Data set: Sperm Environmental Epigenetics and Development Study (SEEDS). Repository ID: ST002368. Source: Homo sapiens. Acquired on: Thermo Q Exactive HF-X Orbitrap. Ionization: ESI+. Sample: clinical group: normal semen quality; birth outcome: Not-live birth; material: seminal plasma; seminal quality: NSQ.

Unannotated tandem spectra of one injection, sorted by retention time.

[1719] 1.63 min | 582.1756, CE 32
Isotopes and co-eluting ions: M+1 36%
56.965 (346)
147.984 (499)
165.993 (894)
166.942 (314)
180.012 (291)
194.049 (326)
220.029 (1049)
238.039 (4436)
256.048 (1418)
356.080 (611)
384.072 (460)
401.102 (10000)

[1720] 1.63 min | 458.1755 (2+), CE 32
74.060 (1052)
88.039 (3555)
99.056 (876)
102.055 (1080)
110.071 (4146)
120.066 (3550)
141.066 (1736)
159.077 (10000)
187.071 (3723)
253.094 (1902)
368.116 (828)
449.166 (1011)
449.671 (1122)
729.273 (1208)

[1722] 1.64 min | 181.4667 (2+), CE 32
91.055 (494)
95.049 (205)
119.049 (1865)
123.044 (3608)
136.076 (10000)
147.044 (1744)
165.055 (4741)

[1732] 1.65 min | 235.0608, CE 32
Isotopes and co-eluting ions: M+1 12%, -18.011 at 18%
55.935 (79)
110.072 (98)
217.000 (57)
217.049 (376)
235.061 (10000)

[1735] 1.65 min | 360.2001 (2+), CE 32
84.081 (10000)
86.096 (3777)
106.050 (1594)
129.102 (6445)
226.119 (950)
244.132 (1107)
285.170 (598)
293.681 (632)
299.168 (699)
351.687 (2510)
352.186 (740)
355.159 (660)
360.201 (5933)
373.171 (604)

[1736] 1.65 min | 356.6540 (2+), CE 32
70.029 (789)
70.065 (10000)
84.045 (815)
87.056 (1683)
88.039 (2003)
102.056 (745)
112.087 (668)
116.071 (5200)
181.062 (704)
196.063 (819)
348.143 (993)
386.215 (742)
581.204 (733)
598.239 (732)

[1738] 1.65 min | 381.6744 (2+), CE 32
84.044 (2625)
84.081 (1790)
102.055 (2534)
110.071 (3628)
129.102 (1600)
136.076 (6152)
167.094 (1455)
195.088 (2332)
247.105 (3025)
265.120 (1178)
276.157 (1248)
323.044 (1482)
372.668 (10000)
373.172 (3354)

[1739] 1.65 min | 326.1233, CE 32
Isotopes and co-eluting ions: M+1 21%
107.049 (2336)
110.072 (1433)
119.049 (1604)
123.044 (3928)
135.068 (1177)
136.076 (3547)
147.044 (2390)
165.055 (5859)
236.092 (1580)
248.093 (2649)
262.107 (2100)
280.118 (8154)
308.113 (4199)
326.121 (10000)

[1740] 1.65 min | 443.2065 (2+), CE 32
84.044 (766)
102.055 (964)
110.071 (9912)
183.113 (1353)
201.124 (756)
367.682 (1327)
376.688 (2036)
378.689 (812)
390.686 (1866)
434.203 (3196)
434.704 (1139)
443.207 (10000)
615.309 (892)
643.307 (1216)

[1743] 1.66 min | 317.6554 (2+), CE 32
74.060 (1589)
84.045 (8140)
84.081 (4343)
102.055 (1913)
106.050 (1658)
116.071 (1975)
129.102 (10000)
136.076 (7998)
216.134 (1919)
229.120 (1721)
295.641 (1809)
317.655 (5508)
378.195 (2124)
507.244 (1656)

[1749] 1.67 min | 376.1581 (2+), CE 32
70.065 (699)
87.056 (366)
88.021 (299)
110.072 (469)
116.070 (302)
134.027 (1849)
327.632 (1532)
328.132 (299)
366.099 (340)
367.646 (487)
376.158 (10000)
386.215 (376)
632.267 (287)
729.332 (502)

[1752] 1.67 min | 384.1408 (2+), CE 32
70.065 (1603)
195.077 (977)
254.125 (4438)
267.041 (1914)
269.096 (1735)
269.592 (1110)
284.067 (3599)
318.599 (840)
326.609 (1230)
335.614 (1261)
366.625 (1064)
375.135 (7466)
375.634 (2952)
384.141 (10000)

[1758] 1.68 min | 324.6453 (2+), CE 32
60.045 (6421)
72.081 (3916)
84.044 (9741)
84.081 (3464)
100.077 (2012)
102.055 (3330)
106.050 (8008)
110.071 (9810)
112.088 (1945)
129.103 (5317)
154.053 (3625)
183.114 (10000)
284.126 (2529)
348.182 (2091)

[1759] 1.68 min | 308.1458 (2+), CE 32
70.065 (6689)
87.055 (2803)
88.040 (2028)
107.049 (3858)
116.070 (3313)
123.044 (3706)
136.076 (6488)
144.066 (3493)
147.045 (2614)
162.093 (2014)
165.055 (5353)
208.097 (10000)
260.094 (2330)
262.107 (5291)

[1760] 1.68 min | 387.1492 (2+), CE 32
70.065 (2060)
84.081 (2459)
112.087 (1542)
129.102 (1418)
138.053 (1660)
142.948 (1390)
208.060 (4062)
225.087 (1488)
268.103 (2914)
302.797 (1177)
329.615 (2206)
377.147 (2476)
378.144 (10000)
378.643 (5442)

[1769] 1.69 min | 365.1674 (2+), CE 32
70.029 (1087)
70.065 (10000)
87.056 (4709)
88.040 (2145)
98.023 (1393)
116.071 (7202)
184.073 (1177)
318.625 (1027)
339.631 (934)
348.143 (1730)
386.212 (1191)
501.243 (2247)
598.230 (1053)
615.268 (1245)

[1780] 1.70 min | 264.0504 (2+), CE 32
57.034 (4412)
73.029 (3083)
85.028 (4888)
110.976 (3401)
113.035 (5952)
115.039 (5161)
133.050 (7656)
150.982 (5396)
168.992 (10000)
187.003 (7041)
223.003 (3398)
253.013 (2905)
281.019 (5718)
395.050 (2695)

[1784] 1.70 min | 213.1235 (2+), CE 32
70.065 (10000)
110.072 (824)
116.071 (3813)
129.139 (252)
167.053 (212)
184.964 (478)
196.059 (501)
202.975 (416)
213.123 (9458)
272.171 (203)

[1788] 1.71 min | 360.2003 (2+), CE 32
84.081 (10000)
86.096 (4048)
106.050 (1732)
129.102 (6772)
226.119 (1096)
244.132 (1096)
285.170 (634)
293.682 (640)
299.166 (589)
351.686 (3132)
352.191 (813)
355.163 (654)
360.200 (5723)
373.172 (739)

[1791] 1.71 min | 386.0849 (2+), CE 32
57.034 (1951)
85.029 (1920)
113.035 (4895)
115.039 (2605)
133.050 (6035)
150.982 (3240)
168.992 (2491)
198.030 (2935)
208.037 (2715)
211.003 (1810)
223.003 (2496)
263.009 (5962)
264.051 (10000)
395.051 (6333)

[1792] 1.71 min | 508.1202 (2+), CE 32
85.029 (710)
113.035 (2654)
115.039 (1058)
133.050 (2386)
150.982 (762)
198.029 (909)
208.036 (918)
211.003 (692)
223.003 (1006)
263.009 (2220)
264.051 (10000)
264.552 (1443)
395.051 (3083)
527.092 (710)

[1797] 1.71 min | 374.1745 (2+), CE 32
70.029 (1895)
84.044 (3438)
84.081 (3843)
101.071 (2341)
110.071 (3386)
129.102 (6108)
130.050 (6128)
136.076 (8164)
147.077 (8804)
195.088 (5239)
310.139 (2369)
365.171 (1792)
365.662 (3723)
374.175 (10000)

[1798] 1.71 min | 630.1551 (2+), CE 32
113.035 (2413)
115.039 (734)
133.050 (2080)
198.029 (859)
208.036 (873)
263.009 (1799)
264.051 (10000)
264.551 (1523)
281.019 (686)
320.064 (942)
386.085 (3247)
386.585 (690)
395.051 (2598)
527.096 (872)

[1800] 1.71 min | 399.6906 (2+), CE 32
70.065 (892)
72.081 (1063)
84.044 (1121)
102.055 (1294)
110.071 (8540)
156.077 (5283)
183.113 (1619)
201.123 (1098)
241.130 (709)
335.168 (1066)
390.686 (3645)
391.186 (2029)
399.690 (10000)
643.297 (770)

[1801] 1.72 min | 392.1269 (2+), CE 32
70.065 (4932)
87.055 (4060)
116.071 (3223)
196.062 (2959)
254.124 (4004)
277.079 (2047)
277.575 (3591)
286.086 (3599)
326.070 (2588)
334.595 (4497)
335.089 (2339)
383.123 (2430)
383.618 (3604)
392.125 (10000)

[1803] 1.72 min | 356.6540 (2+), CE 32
70.029 (748)
70.065 (10000)
87.055 (1715)
88.039 (1774)
98.024 (644)
112.088 (859)
116.071 (5244)
196.060 (751)
291.101 (685)
339.631 (694)
348.142 (867)
386.213 (663)
581.192 (710)
598.232 (739)

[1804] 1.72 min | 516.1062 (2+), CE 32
113.035 (10000)
114.038 (301)
133.049 (373)
184.965 (293)
226.974 (617)
238.975 (1151)
245.076 (578)
268.985 (471)
278.982 (1906)
298.995 (726)
317.005 (1304)
411.024 (1334)
487.269 (587)
543.067 (1587)

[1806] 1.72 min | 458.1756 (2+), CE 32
87.055 (1181)
88.039 (3228)
110.072 (7036)
113.035 (1910)
120.065 (3704)
141.066 (2107)
159.076 (10000)
187.071 (4258)
253.090 (1301)
443.204 (1600)
449.171 (2466)
482.167 (1141)
520.384 (1110)
729.283 (1428)

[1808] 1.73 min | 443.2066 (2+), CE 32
84.044 (802)
102.055 (803)
110.071 (8867)
183.113 (1243)
201.123 (839)
367.682 (1492)
368.185 (687)
376.686 (1865)
378.685 (695)
390.688 (1975)
434.202 (3379)
434.704 (1127)
443.207 (10000)
643.309 (1011)

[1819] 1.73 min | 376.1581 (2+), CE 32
86.096 (6440)
132.102 (10000)
376.159 (1107)
